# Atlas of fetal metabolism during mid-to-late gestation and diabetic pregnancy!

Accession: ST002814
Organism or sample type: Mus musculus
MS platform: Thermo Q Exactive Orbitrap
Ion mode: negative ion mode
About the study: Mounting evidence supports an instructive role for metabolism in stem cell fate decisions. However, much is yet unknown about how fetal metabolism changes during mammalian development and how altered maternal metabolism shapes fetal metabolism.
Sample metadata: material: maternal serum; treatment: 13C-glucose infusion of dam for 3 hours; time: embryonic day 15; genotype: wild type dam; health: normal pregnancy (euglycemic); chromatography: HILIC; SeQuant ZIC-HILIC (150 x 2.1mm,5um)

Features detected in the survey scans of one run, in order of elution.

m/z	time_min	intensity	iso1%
94.969	5.53	3.1e4	-
163.116	5.53	2.8e4	-
459.019	5.53	2.7e4	-
191.002	5.53	2.5e4	-
155.106	5.53	2.2e4	-
110.023	5.53	2.1e4	-
213.048	5.53	1.9e4	-
134.035	5.53	1.7e4	-
226.953	5.53	1.6e4	-
199.003	5.58	2.7e5	-
152.994	5.58	2.6e5	-
128.070	5.58	2.0e5	-
182.898	5.58	1.1e5	-
187.096	5.58	1.1e5	-
199.010	5.58	1.1e5	-
302.014	5.58	9.2e4	-
116.084	5.58	8.4e4	-
191.047	5.58	8.0e4	-
236.992	5.58	6.0e4	-
435.087	5.58	5.6e4	-
116.055	5.58	5.5e4	-
465.087	5.58	4.9e4	-
385.086	5.58	4.2e4	-
353.039	5.58	4.0e4	-
129.034	5.58	3.9e4	-
198.992	5.58	3.6e4	-
451.091	5.58	3.2e4	-
514.097	5.58	2.8e4	-
261.005	5.58	2.4e4	-
210.079	5.58	2.3e4	-
124.039	5.58	2.1e4	-
129.999	5.58	1.9e4	-
173.055	5.63	2.2e5	18
182.990	5.63	1.5e5	-
469.042	5.63	1.2e5	29
234.017	5.63	1.0e5	33
433.121	5.63	9.9e4	26
369.059	5.63	9.5e4	-
388.080	5.63	7.1e4	-
191.010	5.63	5.5e4	-
116.066	5.63	3.8e4	-
181.035	5.63	3.7e4	-
94.989	5.63	3.5e4	-
197.011	5.63	3.5e4	-
351.071	5.63	3.3e4	-
116.067	5.63	3.1e4	-
603.013	5.63	2.9e4	-
223.027	5.63	2.6e4	-
375.021	5.63	2.5e4	-
365.120	5.63	1.9e4	-
253.216	5.63	1.8e4	-
294.992	5.68	4.0e5	8
380.987	5.68	1.9e5	15
420.126	5.68	1.8e5	18
450.978	5.68	1.1e5	20
379.100	5.68	9.8e4	-
261.011	5.68	6.3e4	-
165.075	5.68	6.2e4	-
381.080	5.68	5.1e4	-
151.024	5.68	4.3e4	-
265.043	5.68	4.0e4	-
185.042	5.68	3.9e4	-
184.951	5.68	3.8e4	-
378.061	5.68	3.5e4	-
318.995	5.68	3.0e4	-
326.983	5.68	2.8e4	-
305.000	5.68	2.7e4	-
432.105	5.68	2.7e4	-
195.032	5.68	2.3e4	-
226.055	5.68	2.1e4	-
200.002	5.68	1.9e4	-
168.076	5.74	2.6e5	11
480.138	5.74	2.1e5	15
239.566	5.74	1.6e5	19
293.996	5.74	1.0e5	-
182.954	5.74	1.0e5	-
298.955	5.74	5.9e4	-
129.001	5.74	3.4e4	-
306.056	5.74	3.2e4	-
324.992	5.74	2.9e4	-
364.983	5.74	2.8e4	-
182.999	5.74	2.5e4	-
412.108	5.74	2.3e4	-
621.211	5.74	2.1e4	-
402.969	5.74	2.0e4	-
105.018	5.79	3.0e5	11
372.969	5.79	2.1e5	17
122.974	5.79	9.8e4	-
192.086	5.79	5.9e4	-
250.035	5.79	5.9e4	-
377.084	5.79	5.1e4	-
379.991	5.79	4.9e4	-
371.973	5.79	4.9e4	-
253.092	5.79	4.5e4	-
453.136	5.79	3.7e4	-
254.014	5.79	3.5e4	-
217.071	5.79	2.8e4	-
502.121	5.79	2.6e4	-
261.149	5.79	1.8e4	-
217.107	5.84	1.4e5	12
184.988	5.84	4.8e4	-
233.077	5.84	3.6e4	-
108.028	5.84	3.4e4	-
114.068	5.84	3.0e4	-
94.955	5.84	2.8e4	-
114.022	5.84	2.6e4	-
114.087	5.84	2.4e4	-
131.070	5.84	2.2e4	-
209.089	5.84	1.7e4	-
114.059	5.84	1.5e4	-
187.107	5.89	3.1e5	10
249.006	5.89	2.1e5	10
331.090	5.89	1.5e5	-
353.072	5.89	1.0e5	-
342.133	5.89	8.3e4	-
198.964	5.89	7.7e4	-
140.985	5.89	5.7e4	-
160.006	5.89	5.7e4	-
155.000	5.89	4.7e4	-
178.016	5.89	4.6e4	-
302.054	5.89	4.0e4	-
235.952	5.89	3.7e4	-
283.077	5.89	3.5e4	-
114.041	5.89	3.1e4	-
424.074	5.89	2.7e4	-
320.088	5.89	2.6e4	-
116.016	5.89	2.3e4	-
325.183	5.89	2.3e4	-
169.086	5.89	1.8e4	-
171.040	5.89	1.7e4	-
127.997	5.89	1.6e4	-
151.060	5.94	3.4e5	17
300.038	5.94	2.1e5	10
402.092	5.94	1.6e5	-
153.026	5.94	1.0e5	-
184.966	5.94	6.3e4	-
285.081	5.94	4.9e4	-
413.135	5.94	4.7e4	-
333.011	5.94	3.6e4	-
180.038	5.94	3.5e4	-
128.009	5.94	3.3e4	-
178.043	5.94	2.9e4	-
361.139	5.94	2.7e4	-
180.002	5.94	2.4e4	-
180.073	5.94	2.2e4	-
226.107	5.94	1.9e4	-
309.006	5.94	1.9e4	-
229.070	5.94	1.8e4	-
344.134	5.94	1.7e4	-
177.033	5.94	1.7e4	-
369.176	5.94	1.7e4	-
122.023	5.94	1.5e4	-
308.012	5.94	1.5e4	-
202.047	5.99	3.4e5	9
391.153	5.99	3.2e5	19
383.121	5.99	3.1e5	20
312.119	5.99	1.3e5	-
334.101	5.99	1.2e5	-
354.030	5.99	1.1e5	-
305.010	5.99	9.9e4	-
263.099	5.99	7.3e4	-
242.040	5.99	6.7e4	-
114.018	5.99	6.0e4	-
399.095	5.99	5.2e4	-
212.022	5.99	4.5e4	-
336.897	5.99	4.0e4	-
405.102	5.99	3.8e4	-
218.021	5.99	3.7e4	-
594.208	5.99	3.6e4	-
356.082	5.99	3.3e4	-
304.010	5.99	3.1e4	-
185.080	5.99	2.8e4	-
324.071	5.99	2.6e4	-
154.946	5.99	2.3e4	-
255.034	5.99	2.3e4	-
139.005	5.99	2.1e4	-
158.125	5.99	2.0e4	-
308.056	5.99	1.8e4	-
132.029	6.05	1.4e5	-
252.108	6.05	1.0e5	-
180.129	6.05	3.2e4	-
163.037	6.05	2.8e4	-
144.065	6.05	2.3e4	-
290.087	6.05	2.0e4	-
141.065	6.05	2.0e4	-
162.039	6.05	2.0e4	-
243.086	6.05	1.9e4	-
182.942	6.05	1.8e4	-
227.091	6.05	1.4e4	-
229.047	6.10	2.6e5	9
220.081	6.10	1.1e5	-
966.789	6.10	1.1e5	-
277.085	6.10	1.0e5	20
362.076	6.10	6.5e4	-
869.809	6.10	6.3e4	-
215.091	6.10	5.9e4	-
159.076	6.10	5.0e4	-
120.065	6.10	4.4e4	-
184.953	6.10	3.5e4	-
870.009	6.10	3.4e4	-
295.083	6.10	3.3e4	-
360.141	6.10	3.2e4	-
180.534	6.10	3.2e4	-
246.097	6.10	2.6e4	-
244.118	6.10	2.4e4	-
310.128	6.10	2.2e4	-
329.123	6.10	2.2e4	-
94.982	6.10	1.8e4	-
138.986	6.10	1.8e4	-
966.566	6.15	1.4e5	-
341.170	6.15	1.4e5	17
182.955	6.15	1.1e5	-
339.191	6.15	8.6e4	-
966.900	6.15	6.8e4	-
869.910	6.15	5.9e4	-
230.996	6.15	4.9e4	-
230.102	6.15	4.2e4	-
292.150	6.15	4.1e4	-
869.709	6.15	3.9e4	-
363.152	6.15	3.8e4	-
869.609	6.15	3.7e4	-
966.121	6.15	3.2e4	-
361.173	6.15	2.9e4	-
137.985	6.15	2.3e4	-
156.065	6.15	2.1e4	-
160.096	6.15	1.9e4	-
169.049	6.15	1.8e4	-
283.067	6.15	1.8e4	-
217.082	6.15	1.7e4	-
552.257	6.15	1.7e4	-
233.065	6.15	1.5e4	-
139.042	6.21	2.2e5	-
220.118	6.21	2.0e5	-
138.038	6.21	1.8e5	-
158.117	6.21	1.3e5	-
164.037	6.21	1.3e5	-
137.035	6.21	1.2e5	-
99.044	6.21	1.1e5	-
966.344	6.21	7.9e4	152
205.070	6.21	7.3e4	-
346.160	6.21	5.4e4	-
966.233	6.21	5.0e4	56
141.015	6.21	4.8e4	-
967.122	6.21	4.0e4	-
327.158	6.21	2.8e4	-
102.026	6.21	2.7e4	-
273.027	6.21	2.3e4	-
83.012	6.21	2.1e4	-
174.076	6.21	1.9e4	-
255.059	6.21	1.8e4	-
966.456	6.26	9.3e4	-
245.113	6.26	7.4e4	-
347.057	6.26	5.3e4	-
201.123	6.26	4.6e4	-
182.930	6.26	4.6e4	-
436.120	6.26	4.0e4	-
243.123	6.26	3.7e4	-
185.005	6.26	3.5e4	-
342.118	6.26	3.0e4	-
159.039	6.26	2.8e4	-
304.100	6.26	2.5e4	-
134.971	6.26	1.7e4	-
232.923	6.26	1.6e4	-
194.939	6.26	1.5e4	-
127.038	6.26	1.3e4	-
116.905	6.26	1.3e4	-
287.051	6.31	2.5e5	18
172.956	6.31	1.6e5	-
195.074	6.31	6.8e4	-
175.060	6.31	6.1e4	-
276.053	6.31	1.6e4	-
103.002	6.36	1.1e5	-
182.971	6.36	9.1e4	-
122.966	6.36	5.7e4	-
262.122	6.36	3.8e4	-
298.912	6.36	3.1e4	-
308.994	6.36	3.0e4	-
359.097	6.36	2.8e4	-
182.976	6.36	2.5e4	-
140.977	6.36	2.4e4	-
164.954	6.36	1.8e4	-
86.023	6.36	1.4e4	-
303.057	6.42	3.3e5	14
197.021	6.42	2.8e5	-
102.054	6.42	2.5e5	-
367.064	6.42	2.4e5	11
189.001	6.42	1.9e5	-
378.107	6.42	7.7e4	-
173.081	6.42	5.7e4	-
228.993	6.42	5.2e4	-
334.990	6.42	4.0e4	-
345.067	6.42	4.0e4	-
182.979	6.42	3.9e4	-
251.002	6.42	3.6e4	-
94.969	6.42	3.6e4	-
316.980	6.42	3.5e4	-
347.083	6.42	2.5e4	-
340.985	6.42	2.2e4	-
123.900	6.42	1.9e4	-
333.067	6.47	2.9e5	12
359.047	6.47	1.9e5	-
331.052	6.47	1.1e5	-
248.059	6.47	7.3e4	-
357.030	6.47	7.3e4	-
361.062	6.47	6.5e4	-
182.995	6.47	4.3e4	-
246.960	6.47	3.9e4	-
444.958	6.47	3.2e4	-
94.992	6.47	3.0e4	-
140.918	6.52	3.7e5	-
142.916	6.52	3.4e5	-
224.978	6.52	2.0e5	-
316.002	6.52	8.9e4	-
318.000	6.52	8.5e4	-
211.000	6.52	8.3e4	-
226.975	6.52	7.3e4	-
330.860	6.52	5.7e4	-
257.077	6.52	3.7e4	-
205.036	6.57	2.2e5	-
182.824	6.57	1.1e5	-
279.003	6.57	1.1e5	-
337.003	6.57	1.1e5	-
216.953	6.57	9.9e4	-
339.000	6.57	9.2e4	-
230.968	6.57	8.1e4	-
228.970	6.57	7.5e4	-
228.086	6.57	7.3e4	-
273.108	6.57	5.8e4	-
184.822	6.57	5.3e4	-
260.997	6.63	4.0e5	-
262.995	6.63	3.9e5	-
411.081	6.63	3.3e5	-
239.114	6.63	3.1e5	-
177.039	6.63	3.0e5	-
167.077	6.63	1.8e5	-
167.012	6.63	1.5e5	-
290.006	6.63	1.4e5	-
305.044	6.63	1.4e5	-
292.004	6.63	1.2e5	-
196.073	6.63	1.2e5	-
167.014	6.63	1.1e5	-
207.050	6.63	8.7e4	-
253.018	6.63	8.5e4	-
288.992	6.63	7.6e4	-
267.017	6.63	7.4e4	-
146.081	6.63	6.2e4	-
187.090	6.63	6.2e4	-
282.118	6.63	6.1e4	-
376.865	6.63	6.0e4	-
137.032	6.63	5.6e4	-
160.023	6.63	5.2e4	-
167.010	6.63	5.0e4	-
124.013	6.63	5.0e4	-
198.070	6.63	3.9e4	-
202.996	6.68	3.0e5	-
312.907	6.68	3.0e5	-
136.876	6.68	2.9e5	-
286.911	6.68	2.8e5	-
138.874	6.68	2.7e5	-
209.933	6.68	2.5e5	-
168.017	6.68	2.4e5	-
181.070	6.68	2.3e5	22
272.053	6.68	2.3e5	-
110.974	6.68	2.2e5	-
293.054	6.68	1.9e5	-
366.048	6.68	1.9e5	-
269.013	6.68	1.6e5	-
239.002	6.68	1.5e5	-
304.015	6.68	1.5e5	-
273.100	6.68	1.3e5	-
96.965	6.68	1.3e5	-
650.136	6.68	1.3e5	-
314.904	6.68	1.3e5	-
288.908	6.68	1.2e5	-
329.921	6.68	1.2e5	-
204.994	6.68	1.0e5	-
185.021	6.68	1.0e5	-
140.871	6.68	9.5e4	-
138.018	6.68	9.5e4	-
448.130	6.68	9.3e4	-
80.964	6.68	8.9e4	-
211.930	6.68	8.7e4	-
178.070	6.68	7.3e4	-
256.058	6.68	7.1e4	-
295.050	6.68	7.0e4	-
267.991	6.68	6.7e4	-
298.069	6.68	6.7e4	-
201.075	6.68	6.7e4	-
135.011	6.68	6.7e4	-
232.923	6.68	6.6e4	-
196.832	6.68	6.1e4	-
274.050	6.68	6.0e4	-
335.026	6.68	5.5e4	-
276.931	6.68	5.4e4	-
297.072	6.68	4.4e4	-
242.102	6.68	4.3e4	-
213.016	6.68	4.3e4	-
224.001	6.68	4.2e4	-
283.029	6.73	4.4e5	15
251.095	6.73	3.9e5	-
